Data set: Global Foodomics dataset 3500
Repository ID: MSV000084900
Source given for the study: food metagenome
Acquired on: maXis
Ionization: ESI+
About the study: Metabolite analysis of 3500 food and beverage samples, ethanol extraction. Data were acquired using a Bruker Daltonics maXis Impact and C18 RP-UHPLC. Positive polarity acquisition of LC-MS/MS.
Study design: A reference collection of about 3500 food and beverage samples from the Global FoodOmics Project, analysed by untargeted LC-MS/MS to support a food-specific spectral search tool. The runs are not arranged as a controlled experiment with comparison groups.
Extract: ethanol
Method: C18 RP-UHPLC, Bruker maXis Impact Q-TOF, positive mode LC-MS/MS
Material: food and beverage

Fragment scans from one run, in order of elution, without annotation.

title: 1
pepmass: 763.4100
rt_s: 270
mz_array: [120.0818, 129.1035, 147.0786, 244.1299, 245.1328, 245.1865, 337.2238, 365.2200, 530.2973, 681.9082]
intensity_array: [17, 11, 17, 100, 23, 12, 18, 15, 11, 12]

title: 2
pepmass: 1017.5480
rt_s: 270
mz_array: [323.1708, 640.3685, 641.3705, 642.3731, 681.9142, 682.4153, 787.3939, 787.4393, 886.4556, 1017.5510]
intensity_array: [12, 100, 38, 9, 9, 8, 8, 19, 10, 62]

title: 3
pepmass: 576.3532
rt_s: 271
mz_array: [86.0982, 155.0825, 183.1503, 231.1715, 342.2050, 390.7318, 391.2329, 404.7291, 405.2306, 447.2737]
intensity_array: [29, 26, 35, 37, 41, 56, 29, 100, 54, 26]

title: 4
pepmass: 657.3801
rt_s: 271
mz_array: [86.0981, 211.1453, 231.1714, 395.2092, 410.2121, 419.2190, 419.7205, 458.7406, 500.2779, 515.2826]
intensity_array: [53, 49, 100, 83, 57, 82, 57, 53, 54, 50]

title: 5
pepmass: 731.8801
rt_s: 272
mz_array: [155.0827, 183.1494, 213.0864, 230.1147, 231.1179, 337.2259, 365.2207, 399.2033, 408.2149, 609.3386]
intensity_array: [8, 13, 13, 100, 11, 31, 14, 10, 11, 12]

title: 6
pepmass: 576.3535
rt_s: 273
mz_array: [86.0980, 155.0827, 183.1497, 231.1713, 342.2044, 390.7319, 391.2329, 404.7290, 405.2305, 410.2522]
intensity_array: [35, 34, 41, 40, 44, 60, 31, 100, 55, 27]

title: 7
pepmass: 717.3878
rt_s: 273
mz_array: [86.0985, 120.0818, 181.0990, 233.1294, 245.1878, 261.1252, 377.2214, 424.1888, 656.8278, 674.8358]
intensity_array: [23, 100, 24, 61, 49, 34, 20, 22, 21, 24]

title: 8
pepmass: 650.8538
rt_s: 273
mz_array: [155.0835, 173.1297, 183.1502, 201.1244, 213.0883, 230.1148, 300.1936, 337.2252, 365.2206, 594.3276]
intensity_array: [13, 28, 12, 39, 14, 100, 22, 31, 24, 14]

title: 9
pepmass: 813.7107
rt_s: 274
mz_array: [86.0982, 120.0815, 173.1300, 201.1245, 226.1199, 245.1884, 354.2155, 732.4370, 781.9670, 782.4703]
intensity_array: [27, 100, 36, 22, 28, 41, 25, 28, 23, 31]

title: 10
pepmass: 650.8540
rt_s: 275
mz_array: [70.0667, 173.1296, 183.1521, 201.1232, 229.1559, 230.1143, 300.1928, 337.2261, 365.2192, 451.1889]
intensity_array: [14, 24, 20, 32, 100, 86, 20, 18, 19, 19]

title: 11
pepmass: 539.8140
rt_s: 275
mz_array: [70.0678, 110.0722, 229.1561, 230.1576, 326.1723, 336.1568, 354.1672, 443.2054, 473.2189, 491.2260]
intensity_array: [10, 20, 100, 15, 10, 16, 11, 12, 15, 13]

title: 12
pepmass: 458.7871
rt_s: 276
mz_array: [70.0677, 110.0723, 223.1562, 229.1556, 233.1409, 251.1503, 261.1375, 347.1842, 365.1956, 366.1975]
intensity_array: [16, 62, 17, 62, 23, 27, 13, 37, 100, 19]

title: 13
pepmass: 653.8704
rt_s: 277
mz_array: [70.0671, 110.0729, 183.1511, 229.1556, 230.1592, 336.1618, 360.1745, 451.1851, 564.2694, 626.8570]
intensity_array: [10, 21, 9, 100, 15, 8, 10, 9, 9, 9]

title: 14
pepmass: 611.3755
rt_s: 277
mz_array: [183.1505, 231.1709, 269.1635, 317.6894, 377.2254, 391.2241, 391.7261, 439.7509, 440.2511, 496.2942]
intensity_array: [46, 51, 38, 40, 76, 100, 48, 64, 54, 37]

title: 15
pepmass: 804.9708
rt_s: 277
mz_array: [159.0929, 242.1510, 298.1203, 315.1469, 355.7028, 412.2453, 689.8868, 690.3884, 710.3989, 739.4226]
intensity_array: [100, 27, 32, 62, 33, 47, 32, 26, 42, 26]

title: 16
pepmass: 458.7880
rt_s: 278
mz_array: [70.0686, 110.0721, 223.1570, 229.1564, 233.1408, 251.1514, 261.1373, 347.1862, 365.1954, 366.1992]
intensity_array: [12, 64, 14, 69, 24, 25, 13, 32, 100, 21]

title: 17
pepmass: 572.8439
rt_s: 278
mz_array: [110.0724, 201.1248, 223.1569, 229.1239, 229.1553, 230.1581, 251.1522, 343.1626, 365.1949, 565.3134]
intensity_array: [25, 10, 7, 14, 100, 14, 10, 28, 12, 22]

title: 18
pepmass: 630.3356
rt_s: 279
mz_array: [70.0674, 147.0771, 155.0830, 212.1025, 227.1036, 244.1304, 299.1355, 327.1596, 337.2238, 365.2269]
intensity_array: [16, 35, 21, 27, 18, 100, 40, 18, 26, 18]

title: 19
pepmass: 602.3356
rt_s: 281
mz_array: [86.0980, 101.0725, 120.0820, 245.1873, 272.1366, 293.1647, 371.1925, 403.1790, 406.7114, 585.3223]
intensity_array: [25, 22, 100, 25, 23, 33, 45, 56, 33, 28]

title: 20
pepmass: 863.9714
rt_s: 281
mz_array: [147.0778, 201.1248, 244.1307, 245.1328, 299.1367, 300.1937, 337.2253, 365.2202, 609.3412, 655.3452]
intensity_array: [15, 10, 100, 14, 5, 12, 7, 9, 6, 5]

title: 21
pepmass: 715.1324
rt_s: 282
mz_array: [110.0727, 183.1497, 211.1454, 217.1193, 251.1498, 314.1719, 315.1785, 473.2188, 491.2325, 604.3089]
intensity_array: [28, 27, 22, 84, 18, 100, 20, 23, 21, 22]

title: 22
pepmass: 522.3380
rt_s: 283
mz_array: [130.0507, 147.0778, 166.0629, 183.1503, 211.1454, 223.1565, 234.1258, 251.1515, 364.2378, 376.2014]
intensity_array: [55, 68, 24, 38, 45, 20, 22, 100, 71, 31]

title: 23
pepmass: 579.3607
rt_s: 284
mz_array: [110.0730, 130.0514, 147.0779, 183.1505, 211.1464, 260.1619, 347.1846, 365.1960, 366.1988, 478.2817]
intensity_array: [24, 45, 71, 22, 27, 32, 21, 100, 23, 54]

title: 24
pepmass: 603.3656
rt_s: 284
mz_array: [86.0986, 130.0514, 147.0775, 183.1499, 211.1446, 234.1239, 260.1624, 359.1721, 377.1841, 472.2577]
intensity_array: [27, 62, 100, 35, 41, 33, 48, 28, 27, 37]

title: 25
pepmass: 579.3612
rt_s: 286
mz_array: [110.0727, 130.0516, 147.0775, 183.1510, 211.1452, 260.1641, 347.1858, 365.1955, 366.2004, 478.2820]
intensity_array: [29, 48, 60, 24, 21, 19, 25, 100, 22, 48]

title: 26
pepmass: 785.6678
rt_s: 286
mz_array: [110.0717, 171.0777, 183.1510, 189.0890, 211.1473, 217.0838, 217.1190, 314.1733, 315.1773, 405.1956]
intensity_array: [12, 11, 9, 13, 21, 21, 46, 100, 9, 8]

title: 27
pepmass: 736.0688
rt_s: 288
mz_array: [86.0991, 231.1724, 370.1421, 372.1582, 382.1439, 400.1544, 499.1868, 511.1880, 529.1976, 711.4010]
intensity_array: [45, 100, 40, 29, 32, 43, 64, 32, 66, 30]

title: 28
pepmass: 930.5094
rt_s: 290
mz_array: [120.0825, 233.1306, 244.1314, 341.1841, 342.1870, 613.8082, 649.3290, 649.8322, 734.3842, 844.9509]
intensity_array: [25, 22, 32, 100, 22, 20, 41, 25, 21, 22]

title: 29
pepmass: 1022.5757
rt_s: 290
mz_array: [370.1445, 400.1555, 441.3126, 499.1886, 529.1993, 980.5530, 995.0578, 995.5594, 996.0605, 1022.5759]
intensity_array: [39, 44, 49, 59, 84, 39, 91, 100, 69, 38]

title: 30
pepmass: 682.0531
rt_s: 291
mz_array: [86.0988, 183.1511, 231.1724, 259.1108, 280.1211, 342.1494, 370.1435, 400.1546, 499.1889, 529.1997]
intensity_array: [62, 38, 100, 40, 50, 38, 58, 49, 61, 69]

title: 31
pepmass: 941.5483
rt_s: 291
mz_array: [136.0775, 181.0993, 292.1325, 421.1772, 441.3124, 730.3866, 730.9622, 825.9637, 826.4658, 941.5486]
intensity_array: [43, 26, 77, 61, 27, 21, 19, 18, 18, 100]

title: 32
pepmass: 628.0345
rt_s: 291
mz_array: [86.0986, 136.0773, 169.1358, 181.0989, 197.1308, 231.1729, 258.1115, 275.1055, 292.1321, 421.1766]
intensity_array: [26, 100, 28, 59, 20, 32, 16, 16, 70, 36]

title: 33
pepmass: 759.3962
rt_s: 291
mz_array: [120.0837, 166.0876, 199.1101, 227.1047, 228.1097, 245.1302, 265.1568, 326.1757, 491.2554, 492.2626]
intensity_array: [17, 15, 40, 100, 17, 14, 41, 52, 51, 18]

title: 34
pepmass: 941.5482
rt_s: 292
mz_array: [136.0774, 181.0995, 211.1465, 231.1729, 292.1326, 421.1768, 441.3123, 730.3854, 730.9625, 941.5482]
intensity_array: [66, 41, 20, 20, 100, 78, 33, 21, 21, 97]

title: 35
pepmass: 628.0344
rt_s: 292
mz_array: [86.0990, 136.0775, 169.1355, 181.0996, 183.1511, 197.1308, 231.1728, 275.1053, 292.1326, 421.1758]
intensity_array: [21, 100, 30, 50, 14, 19, 25, 17, 59, 26]

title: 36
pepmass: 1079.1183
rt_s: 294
mz_array: [357.1845, 367.1702, 385.1806, 441.3119, 513.2401, 612.2731, 642.2852, 1051.5991, 1052.1012, 1052.6014]
intensity_array: [62, 47, 71, 72, 59, 69, 100, 74, 81, 56]

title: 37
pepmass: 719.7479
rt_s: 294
mz_array: [86.0989, 230.1404, 231.1716, 327.1753, 355.1680, 357.1853, 367.1686, 385.1807, 513.2399, 642.2847]
intensity_array: [62, 54, 96, 65, 63, 100, 57, 63, 46, 60]

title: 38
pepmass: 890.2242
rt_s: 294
mz_array: [227.1059, 244.1318, 245.1204, 326.1762, 341.1856, 342.1888, 395.2359, 475.2285, 583.3313, 725.4267]
intensity_array: [16, 39, 14, 15, 100, 22, 10, 16, 23, 21]

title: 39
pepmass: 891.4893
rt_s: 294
mz_array: [120.0821, 227.1043, 244.1318, 245.1170, 341.1862, 342.1877, 395.2327, 475.2263, 583.3303, 725.4258]
intensity_array: [11, 10, 44, 17, 100, 22, 10, 8, 15, 10]

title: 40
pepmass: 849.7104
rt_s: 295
mz_array: [110.0735, 120.0824, 147.0771, 244.1324, 296.1631, 341.1855, 342.1887, 365.1981, 395.2335, 478.2825]
intensity_array: [9, 10, 10, 40, 8, 100, 19, 38, 12, 21]

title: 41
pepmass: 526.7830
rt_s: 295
mz_array: [120.0827, 166.0889, 169.0988, 199.1104, 217.1366, 219.1519, 227.1053, 245.1311, 247.1465, 471.2313]
intensity_array: [100, 30, 17, 20, 46, 33, 40, 33, 26, 12]

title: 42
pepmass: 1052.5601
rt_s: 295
mz_array: [227.1057, 326.1754, 471.2306, 491.2571, 492.2598, 570.2995, 735.3807, 736.3845, 806.4182, 1052.5597]
intensity_array: [31, 34, 18, 100, 27, 18, 85, 38, 21, 46]

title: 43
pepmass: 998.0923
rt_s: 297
mz_array: [136.0774, 249.1626, 258.1117, 277.1578, 314.1750, 341.1865, 405.2187, 441.3137, 534.2632, 998.0917]
intensity_array: [22, 43, 52, 29, 24, 32, 76, 37, 68, 100]

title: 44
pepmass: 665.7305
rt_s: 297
mz_array: [86.0982, 101.0734, 136.0772, 169.1354, 231.1727, 249.1625, 258.1113, 277.1580, 405.2182, 534.2637]
intensity_array: [63, 39, 100, 55, 58, 94, 59, 52, 64, 40]

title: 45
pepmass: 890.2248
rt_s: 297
mz_array: [120.0823, 244.1313, 245.1275, 296.1637, 314.1755, 341.1865, 342.1894, 395.2330, 473.2227, 526.2772]
intensity_array: [11, 43, 9, 7, 6, 100, 19, 7, 6, 7]

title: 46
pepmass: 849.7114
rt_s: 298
mz_array: [110.0735, 120.0832, 147.0777, 244.1310, 245.1326, 341.1856, 342.1884, 365.1978, 395.2351, 478.2826]
intensity_array: [8, 13, 8, 45, 9, 100, 21, 44, 10, 21]

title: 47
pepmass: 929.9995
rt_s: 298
mz_array: [110.0741, 217.1210, 244.1319, 251.1428, 281.1530, 299.1653, 314.1749, 315.1788, 341.1862, 342.1900]
intensity_array: [16, 33, 15, 13, 11, 14, 100, 19, 32, 10]

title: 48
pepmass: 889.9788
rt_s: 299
mz_array: [173.1312, 187.1470, 201.1255, 217.1203, 244.1319, 284.1638, 302.1764, 314.1747, 315.1794, 341.1868]
intensity_array: [66, 17, 28, 28, 26, 15, 16, 100, 16, 60]

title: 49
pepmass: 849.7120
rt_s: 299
mz_array: [110.0739, 120.0835, 244.1317, 245.1252, 341.1870, 342.1898, 347.1878, 365.1986, 366.2012, 478.2845]
intensity_array: [15, 13, 58, 11, 100, 20, 10, 42, 11, 18]

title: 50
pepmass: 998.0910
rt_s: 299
mz_array: [136.0781, 197.1290, 244.1311, 245.1174, 314.1768, 341.1855, 342.1902, 405.2192, 534.2632, 998.0901]
intensity_array: [14, 12, 30, 12, 36, 100, 24, 18, 15, 18]

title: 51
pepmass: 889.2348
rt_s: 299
mz_array: [173.1306, 187.1460, 201.1258, 217.1221, 244.1324, 284.1643, 302.1755, 314.1755, 315.1766, 341.1864]
intensity_array: [65, 17, 24, 29, 24, 16, 19, 100, 15, 43]

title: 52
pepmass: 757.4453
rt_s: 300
mz_array: [86.0994, 183.1509, 230.1410, 231.1726, 277.1935, 305.1920, 307.2063, 317.1906, 335.2010, 755.3749]
intensity_array: [73, 59, 58, 100, 58, 58, 90, 80, 78, 52]

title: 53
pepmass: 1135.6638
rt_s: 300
mz_array: [277.1947, 307.2066, 317.1891, 335.2014, 441.3126, 725.3599, 755.3744, 1108.1456, 1108.6412, 1109.1443]
intensity_array: [45, 82, 78, 81, 77, 59, 100, 63, 73, 47]

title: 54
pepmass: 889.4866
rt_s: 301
mz_array: [173.1312, 187.1463, 201.1263, 217.1215, 244.1315, 284.1637, 302.1741, 314.1757, 315.1816, 341.1870]
intensity_array: [52, 24, 28, 34, 22, 14, 17, 100, 15, 44]

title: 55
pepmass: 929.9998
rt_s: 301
mz_array: [110.0737, 120.0829, 217.1238, 234.1110, 244.1319, 251.1414, 281.1553, 314.1748, 315.1791, 341.1866]
intensity_array: [14, 14, 31, 13, 35, 21, 19, 100, 25, 78]

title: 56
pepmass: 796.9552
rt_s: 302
mz_array: [159.0953, 188.0745, 205.1013, 211.1479, 292.1351, 402.1879, 420.1957, 473.2247, 586.3149, 743.4229]
intensity_array: [25, 52, 64, 31, 100, 33, 31, 30, 36, 28]

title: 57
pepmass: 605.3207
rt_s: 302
mz_array: [86.1000, 120.0838, 211.1472, 245.1913, 327.1063, 339.2103, 345.1179, 355.1049, 373.1124, 410.2484]
intensity_array: [24, 100, 23, 28, 23, 73, 25, 34, 22, 59]

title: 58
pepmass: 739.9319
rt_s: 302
mz_array: [183.1528, 188.0743, 205.1007, 211.1481, 292.1341, 359.1770, 420.1970, 442.2537, 472.2663, 682.4017]
intensity_array: [28, 44, 57, 24, 100, 28, 30, 27, 31, 26]

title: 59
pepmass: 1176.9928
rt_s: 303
mz_array: [263.1442, 341.1895, 360.1989, 361.2016, 408.2244, 638.3644, 1032.6284, 1033.6311]
intensity_array: [27, 8, 100, 23, 4, 9, 10, 4]

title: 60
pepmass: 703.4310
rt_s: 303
mz_array: [86.0998, 136.0782, 169.1379, 181.1019, 199.1844, 227.1796, 231.1747, 292.1346, 421.1801, 647.3536]
intensity_array: [55, 100, 25, 36, 72, 64, 59, 70, 40, 36]

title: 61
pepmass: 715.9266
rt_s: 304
mz_array: [188.0742, 205.1013, 211.1481, 292.1355, 365.2005, 393.2452, 478.2872, 479.2903, 688.4280, 689.4312]
intensity_array: [57, 59, 28, 65, 100, 36, 75, 26, 61, 24]

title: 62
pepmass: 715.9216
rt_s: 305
mz_array: [110.0734, 188.0725, 205.1007, 211.1461, 292.1328, 365.1992, 393.2426, 478.2832, 688.4239, 689.4304]
intensity_array: [22, 49, 47, 28, 45, 100, 26, 66, 50, 19]

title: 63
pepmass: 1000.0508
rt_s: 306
mz_array: [169.1363, 245.1176, 296.2024, 342.1854, 455.2718, 537.3093, 583.3335, 584.3374, 638.3611, 827.4443]
intensity_array: [16, 100, 14, 18, 17, 14, 53, 18, 20, 19]

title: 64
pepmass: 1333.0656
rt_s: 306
mz_array: [245.1168, 246.1203, 373.1761, 455.2734, 583.3326, 584.3367, 638.3605, 827.4430, 828.4449, 1032.6290]
intensity_array: [100, 10, 12, 17, 55, 21, 14, 49, 23, 14]

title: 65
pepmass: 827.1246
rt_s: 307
mz_array: [199.1108, 227.1055, 326.1758, 342.1869, 354.1678, 455.2699, 475.2300, 583.3318, 584.3387, 638.3596]
intensity_array: [34, 83, 62, 40, 34, 57, 81, 100, 43, 49]

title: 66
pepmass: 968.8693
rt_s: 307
mz_array: [201.1252, 227.1057, 245.1184, 300.1969, 326.1758, 341.1889, 453.2483, 475.2293, 583.3312, 638.3626]
intensity_array: [51, 70, 63, 50, 50, 42, 46, 100, 98, 48]

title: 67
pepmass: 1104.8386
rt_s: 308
mz_array: [244.1335, 245.1345, 251.1430, 281.1546, 299.1612, 341.1863, 342.1898, 395.2330, 488.2574, 673.3515]
intensity_array: [23, 5, 7, 4, 5, 100, 17, 5, 5, 5]

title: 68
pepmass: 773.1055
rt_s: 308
mz_array: [199.1103, 200.1419, 227.1069, 228.1367, 326.1767, 455.2702, 475.2290, 583.3315, 584.3348, 638.3570]
intensity_array: [33, 100, 47, 29, 28, 45, 29, 83, 28, 37]

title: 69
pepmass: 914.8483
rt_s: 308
mz_array: [227.1054, 326.1758, 340.1667, 453.2524, 455.2718, 475.2299, 583.3311, 584.3356, 638.3611, 653.3715]
intensity_array: [81, 50, 50, 54, 38, 93, 100, 45, 40, 87]

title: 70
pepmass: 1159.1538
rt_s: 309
mz_array: [227.1060, 326.1758, 475.2284, 476.2328, 583.3321, 584.3347, 638.3607, 1032.6234, 1057.5551, 1058.5582]
intensity_array: [42, 34, 100, 27, 46, 17, 18, 17, 56, 33]

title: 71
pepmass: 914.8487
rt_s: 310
mz_array: [227.1053, 326.1734, 340.1654, 342.1878, 453.2505, 455.2686, 475.2263, 583.3296, 584.3342, 653.3691]
intensity_array: [70, 43, 66, 45, 56, 38, 100, 92, 41, 64]

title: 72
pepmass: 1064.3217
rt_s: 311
mz_array: [120.0833, 173.1313, 201.1268, 244.1322, 296.1615, 302.1755, 341.1851, 342.1891, 488.2566, 526.2761]
intensity_array: [5, 12, 10, 30, 4, 6, 100, 20, 6, 6]

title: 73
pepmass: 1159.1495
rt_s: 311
mz_array: [227.1040, 326.1753, 341.1876, 455.2728, 475.2272, 476.2336, 583.3314, 1032.6163, 1057.5503, 1058.5574]
intensity_array: [46, 34, 22, 21, 100, 22, 51, 27, 64, 37]

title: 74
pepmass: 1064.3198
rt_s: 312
mz_array: [173.1309, 227.1053, 244.1312, 245.1311, 341.1858, 342.1882, 408.2162, 475.2260, 583.3318, 638.3542]
intensity_array: [14, 13, 28, 10, 100, 25, 12, 24, 16, 13]

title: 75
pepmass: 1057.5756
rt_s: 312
mz_array: [227.1046, 245.1159, 296.2013, 326.1752, 342.1850, 455.2688, 475.2274, 583.3298, 584.3344, 638.3583]
intensity_array: [65, 38, 27, 40, 34, 40, 100, 99, 43, 49]

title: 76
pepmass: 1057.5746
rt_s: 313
mz_array: [227.1048, 245.1162, 296.2009, 326.1744, 342.1856, 455.2686, 475.2285, 583.3286, 584.3322, 638.3566]
intensity_array: [54, 59, 26, 39, 29, 33, 76, 100, 35, 43]

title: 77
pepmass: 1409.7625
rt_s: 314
mz_array: [227.1053, 245.1151, 326.1744, 475.2267, 583.3303, 584.3318, 827.4394, 1032.6210, 1057.5491, 1058.5499]
intensity_array: [35, 38, 30, 100, 78, 29, 23, 27, 44, 28]

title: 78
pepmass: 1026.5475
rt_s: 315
mz_array: [173.1297, 201.1246, 217.1360, 227.1052, 245.1227, 296.1996, 300.1946, 340.1643, 475.2256, 583.3292]
intensity_array: [43, 100, 22, 25, 30, 25, 88, 26, 29, 28]

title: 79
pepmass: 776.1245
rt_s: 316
mz_array: [86.0985, 120.0821, 136.0776, 191.1192, 219.1141, 231.1722, 292.1321, 332.1997, 333.2011, 445.2850]
intensity_array: [29, 24, 22, 50, 90, 40, 16, 100, 17, 29]

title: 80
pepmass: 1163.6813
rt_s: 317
mz_array: [219.1140, 332.1998, 360.1946, 441.3119, 445.2836, 608.3495, 865.4522, 866.4587, 1151.7086, 1163.6816]
intensity_array: [43, 100, 53, 32, 52, 30, 47, 23, 28, 65]

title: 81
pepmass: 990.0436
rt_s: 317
mz_array: [245.1150, 246.1182, 340.1628, 342.1832, 453.2506, 455.2651, 583.3287, 584.3313, 638.3547, 827.4368]
intensity_array: [100, 13, 15, 14, 13, 16, 48, 14, 14, 23]

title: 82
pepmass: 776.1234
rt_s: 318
mz_array: [86.0982, 120.0822, 136.0779, 191.1199, 219.1136, 231.1716, 292.1317, 332.1985, 333.2029, 445.2826]
intensity_array: [36, 37, 26, 57, 81, 61, 21, 100, 27, 35]

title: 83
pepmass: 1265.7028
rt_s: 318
mz_array: [245.1151, 300.1936, 340.1643, 455.2668, 583.3281, 584.3303, 638.3536, 827.4352, 828.4407, 1032.6145]
intensity_array: [100, 10, 10, 13, 52, 18, 18, 46, 21, 20]

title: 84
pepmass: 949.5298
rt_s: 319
mz_array: [201.1242, 245.1145, 246.1174, 300.1942, 340.1629, 455.2674, 583.3268, 584.3303, 638.3558, 827.4369]
intensity_array: [14, 100, 13, 20, 20, 16, 37, 15, 15, 21]

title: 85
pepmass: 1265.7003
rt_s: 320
mz_array: [245.1146, 246.1179, 340.1632, 455.2676, 583.3268, 584.3326, 638.3560, 827.4355, 828.4401, 1032.6130]
intensity_array: [100, 13, 11, 13, 56, 15, 16, 39, 18, 18]

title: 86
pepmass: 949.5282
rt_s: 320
mz_array: [201.1257, 245.1147, 300.1937, 340.1628, 342.1827, 453.2476, 455.2668, 583.3273, 638.3546, 827.4316]
intensity_array: [15, 100, 24, 16, 14, 13, 17, 45, 17, 21]

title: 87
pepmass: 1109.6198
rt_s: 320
mz_array: [263.1408, 300.1924, 340.1667, 341.1859, 360.1935, 361.1977, 365.2193, 638.3546, 1032.6147, 1033.6160]
intensity_array: [28, 8, 11, 8, 100, 20, 7, 10, 15, 9]

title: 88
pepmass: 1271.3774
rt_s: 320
mz_array: [245.1151, 246.1164, 300.1927, 583.3268, 584.3306, 638.3560, 827.4321, 828.4357, 941.0137, 1032.6163]
intensity_array: [100, 13, 17, 49, 26, 16, 47, 23, 16, 15]

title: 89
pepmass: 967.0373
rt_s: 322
mz_array: [245.1141, 340.1652, 342.1844, 370.2345, 455.2662, 537.3047, 583.3256, 609.3386, 638.3481, 827.4296]
intensity_array: [100, 15, 19, 24, 18, 19, 50, 15, 17, 25]

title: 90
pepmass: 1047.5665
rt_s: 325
mz_array: [227.1034, 326.1723, 340.1634, 453.2455, 455.2652, 475.2252, 583.3253, 584.3300, 638.3510, 1032.6119]
intensity_array: [72, 58, 49, 36, 37, 100, 93, 35, 35, 39]

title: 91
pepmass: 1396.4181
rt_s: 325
mz_array: [227.1042, 326.1721, 475.2234, 476.2269, 583.3266, 584.3268, 638.3517, 1032.6130, 1057.5449, 1058.5481]
intensity_array: [27, 29, 100, 22, 64, 21, 25, 23, 57, 30]

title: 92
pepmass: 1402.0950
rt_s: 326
mz_array: [227.1065, 326.1705, 475.2236, 476.2293, 583.3272, 584.3287, 638.3566, 1032.6086, 1057.5405, 1058.5442]
intensity_array: [22, 26, 100, 33, 57, 24, 18, 25, 48, 32]

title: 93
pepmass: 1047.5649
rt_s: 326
mz_array: [227.1026, 326.1713, 340.1621, 365.2229, 453.2461, 455.2654, 475.2241, 583.3262, 638.3532, 1032.6177]
intensity_array: [88, 50, 50, 38, 41, 38, 100, 91, 45, 39]

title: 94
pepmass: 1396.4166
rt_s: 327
mz_array: [227.1029, 326.1706, 475.2226, 476.2264, 583.3259, 584.3284, 638.3564, 1032.6128, 1057.5424, 1058.5424]
intensity_array: [40, 31, 100, 26, 60, 19, 18, 27, 58, 35]

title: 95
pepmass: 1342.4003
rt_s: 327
mz_array: [227.1033, 326.1714, 475.2233, 476.2263, 583.3250, 584.3286, 638.3517, 1032.6132, 1057.5414, 1058.5479]
intensity_array: [35, 31, 100, 25, 65, 25, 27, 23, 42, 24]

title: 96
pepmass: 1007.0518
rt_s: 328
mz_array: [201.1236, 227.1028, 249.1251, 300.1920, 326.1731, 340.1629, 453.2482, 475.2237, 583.3245, 638.3543]
intensity_array: [63, 76, 34, 71, 52, 67, 38, 100, 84, 37]

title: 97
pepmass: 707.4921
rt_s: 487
mz_array: [125.0014, 184.0732, 185.0767, 707.4928]
intensity_array: [4, 100, 9, 87]

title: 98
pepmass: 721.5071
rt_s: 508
mz_array: [184.0728, 185.0766, 393.2644, 577.5197, 721.5060]
intensity_array: [15, 3, 5, 2, 100]

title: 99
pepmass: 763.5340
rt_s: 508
mz_array: [184.0671, 365.1040, 393.2612, 394.2603, 575.5018, 576.5098, 627.5590]
intensity_array: [5, 5, 100, 35, 9, 8, 5]

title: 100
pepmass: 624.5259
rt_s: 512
mz_array: [323.2561, 477.9907, 540.0058, 622.0286]
intensity_array: [12, 4, 10, 100]
